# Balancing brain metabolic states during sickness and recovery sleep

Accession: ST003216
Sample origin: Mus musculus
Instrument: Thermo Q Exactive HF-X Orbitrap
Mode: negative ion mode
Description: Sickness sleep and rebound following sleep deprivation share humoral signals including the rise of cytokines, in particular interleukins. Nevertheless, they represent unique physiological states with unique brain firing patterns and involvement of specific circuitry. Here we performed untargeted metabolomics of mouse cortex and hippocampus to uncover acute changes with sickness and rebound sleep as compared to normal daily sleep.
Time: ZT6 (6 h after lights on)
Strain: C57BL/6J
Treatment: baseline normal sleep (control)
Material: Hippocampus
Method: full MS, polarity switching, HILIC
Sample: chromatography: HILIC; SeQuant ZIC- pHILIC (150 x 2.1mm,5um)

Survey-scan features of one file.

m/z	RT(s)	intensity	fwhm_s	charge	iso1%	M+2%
449.3028	88	5.8e6	13	1	24	-
70.8174	88	5.8e6	12	-	-	-
94.9803	89	8.1e6	11	-	-	-
254.2484	89	7.4e6	6	-	-	-
357.3002	89	6.7e6	14	1	20	-
282.2798	92	1.2e8	18	1	18	2
254.2485	93	9.1e6	10	1	14	-
115.0761	93	5.4e6	8	-	-	-
106.0408	94	1.5e7	3	-	-	-
182.9637	94	8.3e6	7	1	3	36
524.2772	97	5.9e6	11	1	26	-
182.9637	98	6.6e6	10	-	-	-
115.0761	102	8.1e6	17	-	-	-
556.3246	106	1.6e7	6	1	29	6
409.2351	106	1.2e7	7	1	21	-
94.9803	106	9.8e6	13	-	-	-
435.2505	106	8.4e6	7	1	22	2
166.0539	107	7.9e6	27	-	-	-
117.0554	108	8.8e6	3	-	-	-
106.0408	108	7.9e6	4	-	-	-
107.0360	108	7.5e6	3	-	-	-
149.0005	111	1.4e7	6	1	4	-
128.0350	112	5.9e6	11	-	-	-
91.0218	112	5.3e6	20	-	-	-
166.0539	113	1.6e7	7	-	-	-
89.0242	113	8.2e6	4	-	-	-
174.9562	113	5.4e6	9	-	-	-
89.0242	115	1.5e7	6	1	4	-
94.9803	116	9.3e6	12	-	-	-
75.0085	117	9.8e7	3	-	-	-
75.0085	118	1.6e8	4	1	6	-
75.0085	121	3.8e8	4	1	3	-
75.0085	123	4.5e8	4	1	2	-
91.0218	123	5.8e6	6	-	-	-
75.0085	124	5.1e8	4	-	-	-
115.0760	124	5.3e6	10	-	-	-
149.0004	125	1.0e7	10	-	-	-
128.0349	125	6.9e6	25	-	-	-
75.0028	126	5.1e6	4	-	-	-
128.0350	127	5.8e6	12	-	-	-
